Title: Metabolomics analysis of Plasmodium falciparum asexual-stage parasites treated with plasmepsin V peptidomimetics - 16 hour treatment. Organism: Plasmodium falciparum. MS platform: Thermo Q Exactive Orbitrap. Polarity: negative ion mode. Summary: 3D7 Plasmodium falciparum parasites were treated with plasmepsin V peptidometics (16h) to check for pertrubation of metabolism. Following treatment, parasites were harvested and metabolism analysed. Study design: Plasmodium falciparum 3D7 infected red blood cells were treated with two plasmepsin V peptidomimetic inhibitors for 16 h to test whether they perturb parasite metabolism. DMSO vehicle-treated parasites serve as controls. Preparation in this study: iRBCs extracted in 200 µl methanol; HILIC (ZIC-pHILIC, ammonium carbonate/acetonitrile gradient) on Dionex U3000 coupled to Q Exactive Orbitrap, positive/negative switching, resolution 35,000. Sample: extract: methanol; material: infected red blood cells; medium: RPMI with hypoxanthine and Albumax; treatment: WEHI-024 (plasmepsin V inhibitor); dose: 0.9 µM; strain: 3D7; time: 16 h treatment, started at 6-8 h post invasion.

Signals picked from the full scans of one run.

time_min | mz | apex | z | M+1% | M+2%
19.06 | 191.020 | 2.5e5 | - | - | -
19.06 | 422.088 | 1.3e5 | 1 | 18 | 5
19.10 | 304.079 | 6.6e4 | - | - | -
19.22 | 174.918 | 6.5e4 | - | - | -
19.33 | 158.944 | 5.4e4 | - | - | -
19.35 | 274.867 | 7.2e4 | - | - | -
19.38 | 311.169 | 5.6e4 | - | - | -
19.40 | 94.981 | 2.5e5 | - | - | -
19.47 | 94.981 | 2.5e5 | - | - | -
19.48 | 216.929 | 6.0e4 | - | - | -
19.52 | 100.986 | 1.5e5 | - | - | -
19.53 | 144.976 | 8.9e4 | - | - | -
19.55 | 172.958 | 6.5e4 | - | - | -
19.57 | 204.914 | 6.3e4 | - | - | -
19.60 | 488.309 | 7.2e4 | - | - | -
19.74 | 122.968 | 5.3e4 | - | - | -
19.77 | 308.843 | 5.5e4 | - | - | -
19.89 | 184.968 | 5.7e4 | - | - | -
20.07 | 258.893 | 6.9e4 | - | - | -
20.12 | 292.869 | 9.2e4 | - | - | -
20.14 | 192.920 | 2.4e5 | - | - | -
20.19 | 88.988 | 6.4e4 | - | - | -
20.32 | 222.915 | 1.9e5 | - | - | -
20.43 | 338.989 | 2.5e5 | - | - | -
20.56 | 489.306 | 7.5e4 | 1 | 33 | -
20.64 | 417.236 | 9.1e4 | 1 | 24 | -
20.68 | 487.306 | 2.3e5 | - | - | -
20.69 | 320.063 | 6.3e4 | - | - | -
20.98 | 226.896 | 1.8e5 | - | - | -
21.03 | 322.862 | 7.3e4 | - | - | -
21.22 | 272.864 | 1.2e5 | - | - | -
21.24 | 328.836 | 5.3e4 | - | - | -
21.34 | 249.146 | 1.4e5 | 1 | 16 | -
21.48 | 338.837 | 6.3e4 | - | - | -
21.49 | 278.864 | 5.3e4 | - | - | -
21.66 | 148.962 | 1.3e5 | - | - | -
21.66 | 332.843 | 5.5e4 | - | - | -
21.68 | 222.930 | 8.8e4 | - | - | -
21.68 | 267.871 | 6.8e4 | - | - | -
21.70 | 229.888 | 2.2e5 | - | - | -
